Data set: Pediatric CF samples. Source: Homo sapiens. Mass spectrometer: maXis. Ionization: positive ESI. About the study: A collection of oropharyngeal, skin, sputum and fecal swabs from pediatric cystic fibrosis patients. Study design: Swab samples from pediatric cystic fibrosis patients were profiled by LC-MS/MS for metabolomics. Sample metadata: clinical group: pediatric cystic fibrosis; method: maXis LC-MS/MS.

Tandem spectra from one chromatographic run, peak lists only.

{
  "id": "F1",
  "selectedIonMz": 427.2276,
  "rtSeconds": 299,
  "mz": [427.2260,389.2046,387.2045,370.1940,367.1682,359.2254,353.2168,351.1793,343.0833,333.1725,320.9377,287.1224,285.1115,273.1038,256.1000,250.9402,249.1779,249.0988,247.0931,245.0804,244.0295,231.0388,229.0888,221.0290,219.1017,215.0191,210.0394,191.0961,183.0850,178.0837,175.0822,163.1551,163.0690,107.0792,101.0536,98.9990],
  "intensity": [1.000,0.082,0.075,0.114,0.070,0.103,0.089,0.158,0.069,0.072,0.084,0.077,0.160,0.074,0.070,0.073,0.083,0.115,0.090,0.097,0.074,0.081,0.073,0.081,0.203,0.097,0.073,0.072,0.076,0.094,0.073,0.080,0.072,0.103,0.069,0.072]
}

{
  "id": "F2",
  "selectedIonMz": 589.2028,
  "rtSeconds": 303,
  "mz": [554.2610,552.0189,497.5991,475.1164,445.1682,430.9631,387.0434,381.2240,366.2558,365.1366,359.2141,347.1660,339.0782,338.1096,337.1011,337.0529,328.1081,326.0540,312.0163,310.1582,305.1331,285.0758,275.1520,275.0889,262.1108,255.9661,250.1782,243.1168,237.1549,233.0708,217.0812,208.1199,163.0696,109.0573,107.0413,105.0303],
  "intensity": [0.069,0.060,0.072,0.078,0.077,0.074,0.063,0.064,0.060,0.192,0.071,0.064,0.071,0.309,1.000,0.084,0.087,0.072,0.109,0.069,0.078,0.063,0.106,0.359,0.075,0.062,0.066,0.066,0.078,0.060,0.072,0.064,0.075,0.057,0.060,0.134]
}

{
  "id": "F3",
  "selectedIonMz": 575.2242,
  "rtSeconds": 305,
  "mz": [573.3608,542.2281,524.1599,521.3270,466.7592,434.8889,410.9969,391.0836,379.0496,369.1683,367.1400,366.1394,365.1325,355.2238,341.2049,340.1311,339.1051,338.1069,337.1039,335.1744,330.0613,325.2070,308.1562,281.1347,262.1082,261.1078,260.0947,259.0925,245.1366,242.1283,233.0755,177.0961,165.0850,155.0798,143.0816,125.0926],
  "intensity": [0.033,0.017,0.017,0.013,0.018,0.021,0.012,0.017,0.017,0.012,0.019,0.070,0.329,0.014,0.014,0.012,0.048,0.255,1.000,0.013,0.018,0.015,0.013,0.013,0.047,0.364,0.056,0.374,0.014,0.018,0.058,0.016,0.016,0.016,0.013,0.013]
}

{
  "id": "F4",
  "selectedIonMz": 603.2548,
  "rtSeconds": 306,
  "mz": [566.7320,446.1892,445.2597,413.0140,409.1855,408.0717,407.2321,374.0637,367.1967,366.2295,366.1393,365.1325,355.0997,344.1187,338.1027,337.1016,323.1800,315.2383,313.1772,311.1406,295.1962,263.1676,263.1326,261.1081,259.0945,238.9492,237.1517,233.0722,227.1301,221.0485,213.1109,205.0827,191.1412,171.1032,165.0612,137.0963],
  "intensity": [0.024,0.031,0.023,0.021,0.031,0.025,0.023,0.024,0.037,0.039,0.193,1.000,0.023,0.023,0.065,0.154,0.030,0.023,0.028,0.021,0.030,0.024,0.022,0.147,0.240,0.023,0.030,0.036,0.025,0.033,0.030,0.031,0.040,0.025,0.027,0.029]
}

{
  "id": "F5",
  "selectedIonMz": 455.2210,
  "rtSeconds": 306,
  "mz": [455.2198,433.2107,399.1867,397.1466,381.1736,351.2034,331.0322,303.1213,291.1529,286.1199,285.1149,267.1204,261.1154,255.1075,249.1333,249.0372,248.1064,247.0999,245.1372,240.1210,231.0885,229.0857,227.1244,213.0802,212.0824,211.0903,209.1130,205.0868,203.0555,191.0690,189.1078,172.0951,171.0965,157.1052,149.0529,125.0941],
  "intensity": [1.000,0.038,0.057,0.041,0.043,0.034,0.040,0.047,0.035,0.141,0.317,0.196,0.065,0.128,0.037,0.036,0.042,0.257,0.077,0.034,0.079,0.182,0.129,0.037,0.045,0.207,0.041,0.038,0.038,0.041,0.117,0.036,0.089,0.039,0.056,0.048]
}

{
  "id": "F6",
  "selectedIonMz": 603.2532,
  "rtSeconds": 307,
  "mz": [585.1987,471.1216,398.1358,385.1997,368.2178,367.1442,366.1410,365.1331,363.1325,360.9867,358.1831,347.1477,337.1041,313.0871,309.2052,295.9896,291.1413,291.0657,279.2001,269.0772,262.1205,261.1105,259.0896,247.1385,245.1408,245.1115,243.0946,231.0448,226.0779,169.0823,166.9734,163.0693,141.0702,127.0719,125.0892,107.0810],
  "intensity": [0.033,0.044,0.029,0.031,0.028,0.047,0.264,1.000,0.051,0.033,0.029,0.037,0.048,0.041,0.033,0.041,0.029,0.033,0.026,0.026,0.068,0.183,0.086,0.026,0.035,0.030,0.026,0.032,0.036,0.029,0.037,0.027,0.032,0.026,0.036,0.031]
}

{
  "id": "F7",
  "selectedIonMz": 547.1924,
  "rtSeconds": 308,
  "mz": [545.2585,533.1776,531.2834,529.3138,528.9615,519.0173,508.9297,489.4526,467.2278,455.3101,453.1232,451.0309,425.2868,424.9675,407.6567,399.9480,380.9255,379.1356,366.1429,354.0072,339.1501,339.1077,338.1050,337.1037,312.1277,309.1657,307.1841,261.1118,247.2430,234.0776,233.1962,233.0741,219.0941,195.0838,184.0667,127.0651],
  "intensity": [0.029,0.013,0.015,0.024,0.012,0.013,0.015,0.012,0.014,0.014,0.015,0.013,0.012,0.011,0.015,0.013,0.017,0.011,0.012,0.011,0.011,0.035,0.179,1.000,0.013,0.011,0.011,0.013,0.012,0.023,0.012,0.153,0.014,0.019,0.018,0.013]
}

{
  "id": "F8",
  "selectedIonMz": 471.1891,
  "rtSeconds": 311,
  "mz": [471.1902,453.1759,421.1882,419.1842,387.1723,380.1806,337.1024,321.1092,319.1051,302.0946,301.0925,285.0577,283.0800,281.0853,267.1052,263.0764,261.1072,259.0822,246.0664,245.1400,245.0670,233.0721,231.1165,229.0585,227.1238,227.0575,215.1237,215.0744,210.0473,209.0461,207.0506,189.0322,171.0977,135.0139,101.0918,97.0892],
  "intensity": [0.610,0.059,0.050,0.050,0.071,0.056,0.069,0.048,0.333,0.209,0.663,0.076,0.136,0.076,0.091,1.000,0.328,0.061,0.190,0.059,0.900,0.191,0.050,0.063,0.165,0.376,0.057,0.052,0.074,0.213,0.049,0.047,0.121,0.049,0.057,0.054]
}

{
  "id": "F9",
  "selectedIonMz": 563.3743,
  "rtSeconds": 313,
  "mz": [563.3697,561.3492,549.3243,523.2310,475.3022,427.2167,407.2121,390.1791,389.1983,371.1311,367.6781,365.1415,362.1175,356.0200,351.2125,346.2017,342.0883,337.1012,337.0101,293.1595,281.1295,279.1598,251.1165,249.2230,249.1476,241.1211,235.1375,233.0749,190.9490,157.0034,149.9533,149.0730,149.0553,147.0725,135.0805,119.1028],
  "intensity": [1.000,0.041,0.026,0.033,0.034,0.033,0.024,0.028,0.030,0.029,0.034,0.028,0.027,0.024,0.028,0.028,0.028,0.250,0.025,0.035,0.033,0.024,0.088,0.028,0.035,0.029,0.032,0.029,0.026,0.041,0.030,0.032,0.037,0.027,0.026,0.036]
}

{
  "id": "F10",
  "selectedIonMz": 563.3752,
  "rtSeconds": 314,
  "mz": [563.3766,561.3347,533.2812,504.8478,442.9922,432.0493,405.2151,403.2432,372.2288,365.1364,353.0553,351.2178,349.1898,347.2296,345.1127,343.0173,338.1057,337.1024,325.1902,324.0796,305.1843,290.1378,278.0792,273.1060,265.1527,261.1111,251.1142,249.0952,201.1244,190.0912,165.0857,149.0551,127.0752,123.1076,123.0402,119.0841],
  "intensity": [1.000,0.077,0.045,0.034,0.038,0.040,0.051,0.039,0.047,0.061,0.034,0.036,0.035,0.036,0.048,0.036,0.063,0.270,0.062,0.042,0.035,0.033,0.043,0.043,0.036,0.032,0.064,0.033,0.084,0.033,0.036,0.046,0.038,0.049,0.038,0.052]
}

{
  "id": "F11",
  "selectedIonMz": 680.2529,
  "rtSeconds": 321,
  "mz": [367.1405,366.1378,365.1339,338.1046,337.1019],
  "intensity": [0.013,0.198,1.000,0.075,0.432]
}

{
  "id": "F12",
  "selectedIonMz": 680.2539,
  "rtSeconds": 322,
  "mz": [367.1411,366.1374,365.1342,339.1119,338.1057,337.1992,337.1033,335.1728,243.0965],
  "intensity": [0.042,0.271,1.000,0.015,0.115,0.012,0.514,0.016,0.011]
}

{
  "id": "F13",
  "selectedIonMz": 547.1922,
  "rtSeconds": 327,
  "mz": [545.3447,527.2812,513.1281,478.0982,465.7647,455.1885,425.3107,391.6514,359.1981,355.1253,351.1346,339.1129,338.1042,337.1978,337.1025,335.1779,326.1287,291.1603,271.1410,265.1841,261.0639,260.0919,235.1069,234.0731,233.0758,218.9506,215.0197,213.1233,208.1072,171.0960,168.0911,150.0465,149.0614,109.0588,97.0969,87.0387],
  "intensity": [0.014,0.012,0.011,0.011,0.011,0.012,0.011,0.014,0.011,0.013,0.013,0.024,0.150,0.011,1.000,0.050,0.014,0.015,0.012,0.013,0.012,0.012,0.013,0.025,0.156,0.017,0.017,0.010,0.012,0.012,0.013,0.012,0.014,0.013,0.012,0.011]
}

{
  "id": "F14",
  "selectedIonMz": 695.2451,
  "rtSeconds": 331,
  "mz": [673.3384,622.3348,598.9681,575.7700,551.2867,458.2782,453.2015,383.0967,382.0987,381.2086,381.0957,379.2320,379.2026,371.1196,368.1116,367.2045,367.1374,366.1353,365.1346,355.1755,355.1039,354.1014,353.1434,353.0967,350.1519,347.0818,338.1060,337.1003,315.1035,299.1277,274.2818,183.1112,167.1023,163.0737,139.0702,129.0674],
  "intensity": [0.015,0.015,0.016,0.015,0.017,0.014,0.016,0.018,0.016,0.018,0.018,0.018,0.014,0.015,0.014,0.037,0.017,0.183,1.000,0.014,0.057,0.126,0.023,0.981,0.017,0.014,0.048,0.078,0.021,0.015,0.021,0.015,0.014,0.014,0.015,0.015]
}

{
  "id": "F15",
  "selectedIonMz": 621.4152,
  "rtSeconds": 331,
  "mz": [621.4150,619.3171,578.3199,554.7985,543.1412,543.1011,543.0287,540.0297,462.8758,416.2350,381.0968,365.1336,355.2325,353.0996,338.1162,337.1053,316.8011,310.1997,309.2019,307.1824,307.0308,305.2153,305.1686,304.0226,291.1174,289.1147,274.2523,271.1309,261.0661,248.1044,227.0555,163.0597,161.0869,153.0801,125.1450,107.0653],
  "intensity": [1.000,0.041,0.045,0.038,0.046,0.038,0.047,0.048,0.038,0.053,0.040,0.123,0.060,0.220,0.037,0.222,0.039,0.041,0.044,0.116,0.038,0.067,0.046,0.038,0.056,0.089,0.044,0.036,0.044,0.055,0.066,0.050,0.044,0.044,0.041,0.040]
}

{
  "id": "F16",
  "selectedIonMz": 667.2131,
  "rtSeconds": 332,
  "mz": [610.2480,609.2474,549.2358,489.2097,429.1778,369.1604,366.1359,355.1001,354.1010,353.1602,353.0976,351.2084,347.1793,339.1060,338.1049,337.1019,228.1447,227.1375,209.1292,185.1305,170.1059,169.0971,147.0773],
  "intensity": [0.017,0.082,0.062,0.055,0.012,0.012,0.011,0.038,0.169,0.019,1.000,0.014,0.011,0.024,0.080,0.552,0.031,0.036,0.020,0.016,0.017,0.011,0.014]
}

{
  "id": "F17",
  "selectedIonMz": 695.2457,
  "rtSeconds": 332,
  "mz": [679.2993,602.2737,559.2971,495.0408,489.1936,485.0326,461.2196,446.2612,383.2649,382.1338,381.2285,381.1252,380.1736,367.1351,366.1388,365.1320,355.2704,354.0998,353.0981,351.2210,338.0548,337.1016,265.1397,250.0985,244.0985,243.0927,233.0715,203.1103,187.0771,145.0990,137.0930,134.9981,132.9857,119.0833,111.0754,105.0634],
  "intensity": [0.031,0.031,0.029,0.033,0.030,0.045,0.031,0.029,0.029,0.042,0.049,0.059,0.036,0.084,0.143,1.000,0.041,0.111,0.892,0.046,0.030,0.127,0.039,0.033,0.028,0.033,0.027,0.026,0.034,0.028,0.030,0.031,0.032,0.036,0.044,0.034]
}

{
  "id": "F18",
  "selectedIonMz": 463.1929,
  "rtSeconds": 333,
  "mz": [463.1933,461.2462,461.2091,426.2425,421.1585,369.2783,359.2113,357.1248,347.1127,343.1820,341.1509,334.9201,331.1843,330.2006,329.1190,317.0137,307.1233,269.0820,267.1701,261.1005,258.1246,233.0761,227.0857,219.0351,197.0792,179.0102,177.1282,175.1109,160.9899,152.1482,149.0889,148.1153,136.0965,115.0346,107.0826,105.0671],
  "intensity": [1.000,0.067,0.086,0.067,0.084,0.072,0.044,0.044,0.178,0.052,0.054,0.059,0.068,0.041,0.044,0.050,0.046,0.043,0.043,0.051,0.046,0.148,0.051,0.050,0.049,0.062,0.056,0.043,0.059,0.044,0.053,0.062,0.053,0.048,0.051,0.059]
}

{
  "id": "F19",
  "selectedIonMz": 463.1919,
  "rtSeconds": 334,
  "mz": [463.1897,460.3455,448.1699,443.0722,442.3130,429.2563,427.1552,420.2806,393.2697,383.1705,347.1067,331.2235,314.9027,289.1402,273.0315,268.1637,266.1000,264.9937,261.1054,253.0987,245.1088,240.0665,239.1783,227.0589,224.1291,215.0208,205.1654,199.0134,187.0248,181.1187,178.0962,167.1042,163.0689,149.0518,136.0780,132.9525],
  "intensity": [1.000,0.046,0.042,0.040,0.037,0.041,0.041,0.052,0.037,0.055,0.320,0.037,0.048,0.039,0.041,0.044,0.049,0.041,0.046,0.041,0.041,0.048,0.041,0.061,0.048,0.050,0.070,0.062,0.086,0.047,0.057,0.043,0.041,0.076,0.044,0.050]
}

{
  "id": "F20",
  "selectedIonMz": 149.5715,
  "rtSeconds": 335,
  "mz": [144.0730,139.9939,136.1018,135.0983,134.0928,134.0084,115.9988,114.0758,111.0768,106.0259,105.0748,105.0281,97.9836,94.0604,93.0609,77.0333],
  "intensity": [0.055,0.038,0.055,0.299,0.122,0.044,0.059,0.078,0.047,0.063,0.042,1.000,0.107,0.063,0.062,0.126]
}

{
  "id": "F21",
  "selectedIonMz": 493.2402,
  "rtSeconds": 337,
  "mz": [493.2386,490.2616,467.1288,435.0668,419.1680,417.2765,383.9163,375.0213,371.0782,362.8712,351.1955,337.1116,336.9411,336.8461,334.9670,311.0739,308.2535,305.1377,299.1782,295.0076,285.1122,284.0224,272.8257,269.1313,267.1033,251.0652,249.1120,247.1081,216.0597,167.0642,164.0401,163.1089,147.0783,139.0694,111.0394,102.0538],
  "intensity": [1.000,0.071,0.067,0.100,0.073,0.108,0.081,0.071,0.094,0.073,0.070,0.069,0.066,0.078,0.081,0.152,0.087,0.082,0.097,0.070,0.129,0.069,0.071,0.068,0.178,0.069,0.123,0.074,0.083,0.074,0.076,0.169,0.075,0.072,0.142,0.087]
}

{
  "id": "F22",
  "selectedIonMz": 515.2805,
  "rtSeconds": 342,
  "mz": [513.3128,483.1721,412.1228,365.1441,352.9681,343.1725,342.9823,337.1120,327.1898,318.8361,307.1495,305.1733,296.2229,291.1909,287.1743,284.1186,281.1293,278.1364,277.1743,270.1445,269.1327,267.1494,266.1781,263.1135,261.1061,246.1608,245.0474,242.2426,233.0726,225.0555,177.0845,149.0901,149.0561,141.0895,139.0683,137.0944],
  "intensity": [0.050,0.051,0.054,0.045,0.056,0.069,0.066,0.061,0.065,0.048,0.048,0.092,0.063,0.048,0.064,0.083,0.047,0.083,0.303,0.152,1.000,0.054,0.046,0.046,0.170,0.051,0.068,0.064,0.055,0.047,0.117,0.068,0.052,0.052,0.094,0.045]
}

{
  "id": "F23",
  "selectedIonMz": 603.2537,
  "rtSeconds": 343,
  "mz": [601.3733,545.2549,529.3641,519.9875,505.3197,471.1165,443.2016,438.1841,416.6633,410.0541,399.2203,383.2116,367.1470,366.1375,365.1350,347.1859,341.1165,337.1089,329.1157,328.1988,327.1599,322.8706,291.1824,271.9916,269.1470,261.1079,240.0875,239.1269,227.1616,227.1247,193.0802,175.0964,167.0996,151.0918,135.0788,113.0540],
  "intensity": [0.058,0.051,0.048,0.048,0.047,0.046,0.047,0.056,0.052,0.048,0.067,0.050,0.057,0.250,1.000,0.054,0.057,0.148,0.057,0.057,0.045,0.047,0.047,0.045,0.043,0.225,0.064,0.045,0.096,0.056,0.060,0.050,0.042,0.083,0.043,0.053]
}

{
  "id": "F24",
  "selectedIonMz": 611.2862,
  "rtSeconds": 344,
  "mz": [609.2445,595.2825,593.3917,591.2447,577.3780,575.4076,573.0742,558.3649,533.0395,506.2562,493.9317,460.0798,458.1931,443.1495,425.1497,417.0979,371.2119,370.9409,365.1319,364.1833,343.1669,338.1136,337.1085,295.1867,269.1313,267.1495,265.1804,262.7593,245.0684,228.1137,227.1195,210.0919,177.1082,167.0877,151.1127,111.1130],
  "intensity": [0.079,0.087,0.079,0.100,0.108,0.093,0.075,0.085,0.074,0.105,0.094,0.079,0.078,0.079,0.088,0.094,0.082,0.090,1.000,0.076,0.084,0.139,0.235,0.075,0.084,0.160,0.076,0.087,0.100,0.079,0.113,0.098,0.076,0.084,0.084,0.097]
}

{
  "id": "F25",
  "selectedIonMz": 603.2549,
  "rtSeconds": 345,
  "mz": [573.3393,567.3220,455.2170,438.2542,405.2987,377.1678,369.2278,366.1396,365.1331,363.2536,347.2068,347.1366,338.0983,337.0999,323.2232,293.2074,292.1872,267.1252,261.1081,243.0927,241.1549,238.1510,228.1488,227.1374,226.1449,225.1223,209.1065,188.0654,185.1317,169.0791,151.0771,149.1078,131.0813,125.0927,107.0821,105.0200],
  "intensity": [0.031,0.035,0.032,0.041,0.037,0.032,0.033,0.203,1.000,0.032,0.038,0.034,0.034,0.145,0.067,0.035,0.032,0.031,0.104,0.038,0.042,0.033,0.046,0.053,0.038,0.036,0.038,0.041,0.040,0.035,0.037,0.030,0.037,0.031,0.047,0.040]
}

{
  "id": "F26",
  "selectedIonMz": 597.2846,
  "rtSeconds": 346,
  "mz": [597.2876,559.2983,479.1501,442.1964,441.1934,440.2162,431.1323,429.1890,409.1742,382.0390,371.0026,353.2018,353.1395,338.1046,337.0972,331.1534,329.1223,317.1190,293.2070,283.1723,283.1458,281.1026,279.1204,273.1799,261.1040,251.1271,241.0847,227.1308,202.1078,165.0867,162.0698,139.1091,125.0896,121.0493,107.0829,97.0950],
  "intensity": [1.000,0.078,0.067,0.083,0.061,0.087,0.076,0.111,0.250,0.069,0.065,0.064,0.066,0.169,0.327,0.070,0.086,0.088,0.074,0.063,0.070,0.076,0.083,0.064,0.069,0.115,0.087,0.094,0.068,0.067,0.062,0.119,0.063,0.061,0.092,0.093]
}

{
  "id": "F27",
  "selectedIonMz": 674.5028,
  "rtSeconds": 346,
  "mz": [634.3920,631.4980,533.3169,503.6161,501.0710,422.1488,417.2353,389.2181,383.1693,369.1958,366.1367,365.1339,363.2078,362.2289,361.1584,357.1579,343.1835,337.1056,335.2158,331.1830,331.1143,327.2385,323.1897,317.1646,315.1131,304.1174,291.2193,266.1624,243.1054,233.1702,163.0705,149.0548,134.0873,133.0797,117.0873,83.0443],
  "intensity": [0.078,0.075,0.103,0.111,0.088,0.085,0.091,0.079,0.087,0.075,0.077,1.000,0.084,0.097,0.100,0.074,0.107,0.783,0.160,0.086,0.093,0.105,0.074,0.074,0.093,0.097,0.079,0.087,0.085,0.086,0.745,0.454,0.091,0.158,0.084,0.079]
}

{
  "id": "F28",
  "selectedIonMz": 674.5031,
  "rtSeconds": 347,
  "mz": [630.2476,627.2818,581.0012,576.9901,526.7472,514.7717,508.2173,477.1990,389.2848,366.1476,365.1340,363.2233,362.9796,361.1520,360.1508,351.2100,338.1075,337.1028,333.1758,313.1775,307.1797,263.9137,233.1727,232.1019,209.1317,177.1123,175.1298,173.0891,163.0728,157.1243,149.0892,149.0551,147.0675,119.0438,117.0852,97.0968],
  "intensity": [0.045,0.040,0.041,0.037,0.038,0.059,0.039,0.046,0.045,0.071,1.000,0.070,0.046,0.036,0.040,0.037,0.054,0.428,0.049,0.051,0.046,0.038,0.043,0.041,0.041,0.055,0.039,0.042,0.418,0.051,0.039,0.399,0.041,0.054,0.046,0.078]
}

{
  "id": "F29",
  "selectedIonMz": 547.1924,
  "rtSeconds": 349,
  "mz": [545.3359,496.2444,448.2371,431.2808,424.8979,416.2308,399.0608,339.1111,338.1056,337.3130,337.1024,331.1784,310.1435,307.1546,303.1447,301.1383,281.1725,273.0371,265.1577,263.1571,255.0536,252.0982,249.1361,239.1893,234.0883,233.1113,233.0749,226.1434,224.0935,212.0926,189.1109,177.1289,166.9109,147.1196,125.0906,109.0571],
  "intensity": [0.017,0.013,0.013,0.012,0.013,0.014,0.012,0.018,0.215,0.011,1.000,0.011,0.011,0.015,0.012,0.011,0.018,0.012,0.018,0.018,0.011,0.012,0.015,0.014,0.019,0.011,0.163,0.012,0.013,0.011,0.012,0.013,0.011,0.012,0.013,0.012]
}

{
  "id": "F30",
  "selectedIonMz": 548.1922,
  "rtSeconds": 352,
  "mz": [546.3584,545.9574,545.3581,545.2920,506.6082,381.0614,375.2007,340.3010,338.1071,337.2271,337.1016,336.6618,335.1796,335.1201,330.2041,283.0477,279.1498,249.1773,242.1942,234.0758,233.0753,231.0148,227.1201,218.0386,215.0186,209.1516,189.0822,175.0928,155.1285,150.0581,136.0790,133.0939,125.0935,114.0576,100.1096,97.1018],
  "intensity": [0.031,0.016,0.021,0.020,0.018,0.016,0.017,0.019,0.178,0.032,1.000,0.016,0.015,0.016,0.015,0.016,0.017,0.020,0.018,0.015,0.184,0.018,0.029,0.016,0.020,0.018,0.015,0.018,0.017,0.017,0.026,0.020,0.019,0.020,0.021,0.015]
}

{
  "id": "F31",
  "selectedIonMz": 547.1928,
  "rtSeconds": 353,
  "mz": [545.3687,545.3177,434.1758,433.2141,427.2478,394.8511,389.8958,387.2365,365.1255,347.0281,345.0866,339.1074,338.1047,337.1028,337.0310,330.1392,308.1362,307.0786,306.1505,293.1331,261.1077,259.1791,235.1218,233.0762,217.1460,215.1105,189.1088,182.9318,175.1164,171.0977,154.0941,153.0881,135.1131,123.1112,107.0837,97.0966],
  "intensity": [0.028,0.025,0.012,0.013,0.013,0.012,0.015,0.044,0.016,0.014,0.013,0.020,0.228,1.000,0.012,0.012,0.015,0.014,0.015,0.012,0.012,0.013,0.015,0.172,0.018,0.012,0.017,0.018,0.012,0.015,0.012,0.012,0.013,0.015,0.012,0.012]
}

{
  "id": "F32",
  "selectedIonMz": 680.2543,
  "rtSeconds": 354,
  "mz": [368.1423,367.1400,366.1383,365.1334,338.1043,337.1021,243.0928],
  "intensity": [0.012,0.023,0.245,1.000,0.088,0.433,0.014]
}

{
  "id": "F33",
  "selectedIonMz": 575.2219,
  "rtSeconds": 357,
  "mz": [569.2884,558.3097,515.2687,490.1734,458.0543,415.2543,414.6533,397.3080,383.1427,368.1213,366.1403,365.1333,363.2218,339.1062,338.1036,337.1021,318.1765,311.2239,263.1063,262.1613,262.1095,261.2273,261.1068,245.1312,243.1439,242.0809,233.0745,228.1271,227.1272,190.1139,185.1099,175.0891,173.0958,125.0925,124.1195,123.0336],
  "intensity": [0.022,0.022,0.022,0.019,0.024,0.024,0.023,0.037,0.022,0.021,0.091,0.643,0.022,0.020,0.191,1.000,0.020,0.021,0.030,0.022,0.021,0.031,0.333,0.027,0.022,0.025,0.068,0.028,0.058,0.022,0.020,0.021,0.019,0.024,0.022,0.019]
}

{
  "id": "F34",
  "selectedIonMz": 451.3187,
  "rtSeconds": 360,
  "mz": [449.2759,445.1520,399.2881,390.0374,375.2559,337.2174,335.2129,316.1865,307.1414,303.1272,281.2006,270.8989,270.2712,269.2650,268.2604,252.1140,251.1228,248.9990,241.1240,233.0692,215.0077,209.0586,206.1105,185.0439,183.1145,183.0747,181.0409,165.1207,160.1177,149.0537,144.0907,139.0284,133.0574,122.0572,109.0956,98.9135],
  "intensity": [0.053,0.046,0.054,0.062,0.060,0.053,0.047,0.047,0.046,0.061,0.048,0.054,0.085,0.205,1.000,0.055,0.055,0.046,0.047,0.050,0.052,0.055,0.051,0.063,0.060,0.047,0.070,0.046,0.057,0.119,0.058,0.044,0.064,0.054,0.155,0.045]
}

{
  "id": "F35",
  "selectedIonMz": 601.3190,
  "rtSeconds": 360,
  "mz": [599.3229,598.3214,583.3160,547.2051,461.1032,413.2094,411.2216,407.0607,398.2233,397.2181,380.2073,379.2134,372.2437,366.1433,365.2294,365.1353,353.1974,341.2029,338.1068,337.1122,291.1600,261.1078,255.0659,230.0924,228.1255,227.1249,214.1056,201.1386,189.1109,171.1027,166.0771,149.0549,141.0954,135.0742,123.0783,107.0763],
  "intensity": [0.210,0.169,0.053,0.064,0.046,0.170,0.051,0.047,0.072,0.087,0.053,0.061,0.044,0.120,0.111,1.000,0.057,0.061,0.070,0.141,0.053,0.268,0.062,0.046,0.104,0.102,0.052,0.053,0.097,0.053,0.056,0.057,0.046,0.050,0.090,0.052]
}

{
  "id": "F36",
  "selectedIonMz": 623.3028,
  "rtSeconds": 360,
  "mz": [623.2961,621.3725,621.3292,620.3442,587.3685,578.1398,561.6075,558.2715,535.1906,501.2910,435.1932,431.1985,421.2059,409.3458,399.2010,365.1346,338.0979,337.0993,333.1496,323.1298,318.0518,313.1948,310.2290,309.1983,309.1648,309.1100,308.1905,308.0889,307.2234,307.0894,267.1338,244.1463,227.1250,223.1263,207.0879,97.0957],
  "intensity": [1.000,0.082,0.089,0.103,0.085,0.099,0.096,0.099,0.117,0.092,0.210,0.106,0.125,0.090,0.081,0.297,0.096,0.803,0.100,0.088,0.082,0.102,0.077,0.137,0.174,0.099,0.136,0.107,0.216,0.198,0.130,0.102,0.131,0.105,0.092,0.082]
}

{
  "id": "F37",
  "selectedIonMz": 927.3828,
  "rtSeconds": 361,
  "mz": [927.3857,924.0187,923.0182,868.3602,868.3025,867.3593,798.1216,791.0036,790.8282,708.8102,697.0455,676.9262,613.2820,601.3630,580.6894,503.2426,497.0728,482.1545,453.2423,453.1989,440.9160,425.2243,419.2390,399.2250,399.1883,365.1349,338.1053,337.0983,308.2030,290.1851,271.1732,235.1390,233.1521,215.1024,149.0922,99.0446],
  "intensity": [1.000,0.154,0.241,0.101,0.062,0.153,0.053,0.046,0.043,0.052,0.044,0.049,0.072,0.039,0.046,0.039,0.052,0.045,0.045,0.047,0.053,0.039,0.049,0.055,0.040,0.080,0.071,0.069,0.042,0.043,0.065,0.047,0.064,0.039,0.042,0.050]
}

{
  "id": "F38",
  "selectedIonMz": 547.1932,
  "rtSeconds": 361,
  "mz": [545.2999,521.1379,473.3210,452.2409,441.1664,421.2559,413.9243,396.7947,377.2188,365.1935,365.1245,340.8441,339.1068,338.1049,337.2332,337.1019,335.2211,328.0499,273.1656,251.9397,247.1400,241.1152,236.0898,234.0724,233.0738,229.0753,214.9132,213.1232,211.0788,208.1200,186.1198,164.9165,163.1089,157.0091,149.1177,149.0504],
  "intensity": [0.048,0.025,0.024,0.021,0.026,0.019,0.025,0.021,0.019,0.019,0.022,0.018,0.052,0.227,0.032,1.000,0.019,0.023,0.021,0.033,0.028,0.021,0.028,0.034,0.169,0.020,0.019,0.023,0.021,0.022,0.020,0.021,0.021,0.021,0.022,0.019]
}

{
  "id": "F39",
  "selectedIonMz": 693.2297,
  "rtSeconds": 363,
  "mz": [551.0895,548.9428,501.1707,445.0733,438.1933,399.1294,382.1383,381.1307,381.0092,379.2013,379.1141,378.2320,377.1937,369.0951,366.1381,365.1324,338.1026,337.1790,337.1016,336.8481,324.1927,279.0614,266.1202,264.9276,261.1024,249.1104,233.1469,233.0736,181.0809,168.0990,163.0685,157.1035,139.0105,134.9887,109.0571,95.0793],
  "intensity": [0.051,0.048,0.048,0.057,0.091,0.053,0.061,0.135,0.051,0.049,0.164,0.051,0.068,0.051,0.072,0.262,0.140,0.055,1.000,0.053,0.054,0.047,0.048,0.055,0.062,0.057,0.064,0.061,0.057,0.067,0.088,0.054,0.054,0.053,0.053,0.055]
}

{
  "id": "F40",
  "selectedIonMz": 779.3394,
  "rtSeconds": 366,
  "mz": [761.4271,732.2891,721.2753,709.4994,705.9871,681.2578,623.2892,605.2646,603.2937,566.9914,551.1129,550.6996,535.1000,520.7761,514.2103,492.1494,441.2609,438.1873,437.1903,433.2136,421.2271,417.2291,399.1745,394.3120,372.3394,365.1335,363.1837,338.1027,333.2062,283.1564,227.1252,211.2016,199.1344,145.0986,143.0793,143.0621],
  "intensity": [0.062,0.040,0.041,0.042,0.041,0.067,0.037,0.046,0.042,0.035,0.037,0.055,0.057,0.042,0.039,0.045,0.052,0.209,1.000,0.040,0.037,0.056,0.053,0.044,0.052,0.226,0.039,0.060,0.043,0.039,0.054,0.045,0.045,0.047,0.041,0.042]
}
